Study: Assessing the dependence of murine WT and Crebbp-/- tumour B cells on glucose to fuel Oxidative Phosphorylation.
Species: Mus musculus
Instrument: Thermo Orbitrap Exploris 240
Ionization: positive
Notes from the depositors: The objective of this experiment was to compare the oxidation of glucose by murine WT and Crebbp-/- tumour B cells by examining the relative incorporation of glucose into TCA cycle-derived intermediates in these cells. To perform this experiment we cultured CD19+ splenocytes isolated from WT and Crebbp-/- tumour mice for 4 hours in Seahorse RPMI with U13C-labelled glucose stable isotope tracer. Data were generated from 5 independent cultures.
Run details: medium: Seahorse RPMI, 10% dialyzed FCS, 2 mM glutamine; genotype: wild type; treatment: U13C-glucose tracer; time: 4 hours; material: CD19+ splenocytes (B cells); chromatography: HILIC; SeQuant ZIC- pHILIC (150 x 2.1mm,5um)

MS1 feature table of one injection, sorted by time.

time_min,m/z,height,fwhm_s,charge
8.21,477.065,5.3e4,5,-
8.21,240.123,4.6e4,14,-
8.21,236.081,4.6e4,15,-
8.22,216.063,2.2e5,8,-
8.22,544.149,1.2e5,10,-
8.22,427.151,9.0e4,8,-
8.22,528.171,6.9e4,10,-
8.22,380.174,6.5e4,14,-
8.22,437.126,5.3e4,8,-
8.22,270.148,5.1e4,22,-
8.22,207.998,5.0e4,10,-
8.22,172.110,5.0e4,25,-
8.22,506.205,4.8e4,44,-
8.22,78.046,4.7e4,6,-
8.22,171.076,4.6e4,6,-
8.22,495.076,4.4e4,5,-
8.22,449.133,4.4e4,7,-
8.24,212.089,6.2e5,13,-
8.24,403.112,2.5e5,12,1
8.24,148.057,2.4e5,6,-
8.24,89.071,5.5e4,61,-
8.24,76.076,5.4e4,11,-
8.24,283.165,4.7e4,50,-
8.25,331.111,7.0e4,5,-
8.27,148.063,2.2e5,16,1
8.27,212.115,6.2e4,18,-
8.27,401.195,5.6e4,35,-
8.29,329.149,5.7e5,8,1
8.29,252.049,7.5e4,24,-
8.29,375.090,7.2e4,6,-
8.29,269.248,5.3e4,85,-
8.29,405.172,4.9e4,27,-
8.29,195.138,4.9e4,103,-
8.30,502.728,8.1e4,11,-
8.30,188.092,7.6e4,41,-
8.32,461.139,1.7e5,11,-
8.32,511.733,9.5e4,6,2
8.32,353.109,7.2e4,7,-
8.32,275.091,4.8e4,6,-
8.32,226.995,4.6e4,6,-
8.33,184.067,3.3e5,6,-
8.33,656.253,2.1e5,6,-
8.33,228.037,8.3e4,8,-
8.33,513.140,6.3e4,10,-
8.33,424.363,5.1e4,19,-
8.33,170.129,4.5e4,6,-
8.35,118.086,7.4e5,15,-
8.35,417.143,3.5e5,8,1
8.35,325.610,1.1e5,12,-
8.35,491.157,7.8e4,8,-
8.35,86.097,7.1e4,21,-
8.35,431.154,6.5e4,12,-
8.35,425.045,5.7e4,13,-
8.35,531.137,5.6e4,8,-
8.35,587.750,5.5e4,23,-
8.35,123.100,5.0e4,30,-
8.36,473.139,3.7e5,8,1
8.36,427.106,2.6e5,6,-
8.36,361.075,1.8e5,10,-
8.36,311.599,1.2e5,7,-
8.36,389.121,1.1e5,8,-
8.36,495.121,9.7e4,6,-
8.36,212.139,8.7e4,31,-
8.36,606.249,8.4e4,6,-
8.36,246.156,7.5e4,10,-
8.36,355.058,6.9e4,12,-
8.36,212.114,6.8e4,16,-
8.36,319.045,5.3e4,13,-
8.38,212.089,4.7e5,19,-
8.38,284.033,2.5e5,10,-
8.38,185.071,2.0e5,9,-
8.38,213.101,1.9e5,6,-
8.38,263.050,1.6e5,9,-
8.38,488.096,9.1e4,9,-
8.38,377.151,7.0e4,5,-
8.38,366.025,6.2e4,10,-
8.38,308.591,5.6e4,5,-
8.38,439.052,5.4e4,5,-
8.38,322.602,4.8e4,9,-
8.38,125.000,4.6e4,9,-
8.39,135.048,5.8e5,5,-
8.39,339.093,1.6e5,8,-
8.39,222.029,1.4e5,9,-
8.39,226.994,5.7e4,39,-
8.39,184.085,5.7e4,7,-
8.39,184.060,5.5e4,6,-
8.39,455.128,5.1e4,6,-
8.41,340.028,3.2e5,10,-
8.41,176.103,1.2e5,7,-
8.41,422.185,5.3e4,39,-
8.41,76.076,4.7e4,6,-
8.41,686.201,4.4e4,10,-
8.42,162.076,1.9e5,8,-
8.42,460.049,9.1e4,7,-
8.42,383.205,7.7e4,34,-
8.42,299.160,5.8e4,67,-
8.42,472.118,5.3e4,9,-
8.42,123.092,4.6e4,55,-
8.42,243.149,4.6e4,13,-
8.42,367.115,4.6e4,7,-
8.44,116.034,4.8e5,8,-
8.44,305.029,4.7e5,9,1
8.44,289.052,1.7e5,9,-
8.44,74.024,1.7e5,7,-
8.44,345.133,1.6e5,7,-
8.44,422.089,1.4e5,6,-
8.44,516.117,1.1e5,9,-
8.44,159.076,5.0e4,8,-
8.46,212.090,3.8e5,12,-
8.46,438.067,2.5e5,7,1
8.46,212.023,1.6e5,6,-
8.46,156.027,1.5e5,6,-
8.46,327.011,1.4e5,6,-
8.46,311.034,1.3e5,11,-
8.46,137.055,1.2e5,9,-
8.47,186.124,4.0e5,11,-
8.47,333.028,1.5e5,11,-
8.47,290.072,7.6e4,9,-
8.47,297.588,6.6e4,13,-
8.47,516.255,6.5e4,7,-
8.47,289.064,6.3e4,6,-
8.49,178.009,6.9e5,13,1
8.49,311.046,5.7e4,9,-
8.49,318.177,5.2e4,7,-
8.49,500.140,5.2e4,11,-
8.49,384.115,4.5e4,5,-
8.49,318.155,4.4e4,6,-
8.50,118.086,6.3e5,6,-
8.50,389.097,2.9e5,14,-
8.50,383.080,1.2e5,13,-
8.50,245.113,9.6e4,12,-
8.50,367.102,7.4e4,17,-
8.50,193.983,6.0e4,15,-
8.50,294.134,4.4e4,99,-
8.52,358.122,2.6e5,8,1
8.52,336.140,1.8e5,8,-
8.52,213.018,1.5e5,18,-
8.52,197.041,9.2e4,14,-
8.52,538.099,5.8e4,9,-
8.52,411.079,5.2e4,15,-
8.52,216.159,4.9e4,137,-
8.53,199.990,6.3e4,16,-
8.55,235.000,8.0e4,14,-
8.56,199.133,4.5e4,101,-
8.59,450.158,7.4e4,8,-
8.61,245.074,5.5e4,8,-
8.61,202.107,4.6e4,23,-
8.63,400.888,5.0e4,25,-
8.64,511.733,1.2e5,31,-
8.64,582.273,9.2e4,27,-
8.64,263.146,6.3e4,51,-
8.64,252.049,5.8e4,18,-
8.64,397.686,5.6e4,18,-
8.66,600.284,9.5e4,33,-
8.67,339.621,1.4e5,25,-
8.67,489.115,1.2e5,7,-
8.67,104.073,7.6e4,8,-
8.67,212.052,6.0e4,33,-
8.67,205.082,5.5e4,8,-
8.69,406.189,3.8e5,31,-
8.69,397.184,1.7e5,31,-
8.69,560.079,9.2e4,7,-
8.69,209.069,6.3e4,34,-
8.69,336.613,4.5e4,19,-
8.69,503.230,4.5e4,26,-
8.70,565.096,6.0e4,9,-
8.72,186.124,4.1e5,13,-
8.72,231.098,1.8e5,8,-
8.72,261.121,1.1e5,34,-
8.74,405.200,5.1e5,31,-
8.74,406.691,1.2e5,32,-
8.74,343.165,8.6e4,22,-
8.74,182.190,5.0e4,41,-
8.75,434.039,5.2e4,28,-
8.77,118.086,6.5e5,14,-
8.77,377.146,1.1e5,16,-
8.77,256.059,8.6e4,24,-
8.77,588.234,8.5e4,15,-
8.77,238.107,6.9e4,32,-
8.77,335.158,6.8e4,30,-
8.77,866.762,4.5e4,13,-
8.78,399.145,8.2e5,25,1
8.78,193.095,1.7e5,37,-
8.78,406.203,1.2e5,30,-
8.78,502.728,1.0e5,23,-
8.78,325.043,9.4e4,8,-
8.78,275.091,8.9e4,28,-
8.78,421.174,7.9e4,36,-
8.78,512.235,5.4e4,33,-
8.78,616.288,4.3e4,31,-
8.80,404.161,1.8e5,24,1
8.80,291.069,1.6e5,26,-
8.80,212.034,8.7e4,24,-
8.80,166.975,7.2e4,24,-
8.80,194.102,5.6e4,36,-
8.80,122.006,4.6e4,24,-
8.81,97.991,2.2e5,38,-
8.81,263.013,1.1e5,11,-
8.81,128.954,9.7e4,24,-
8.81,631.136,5.0e4,6,-
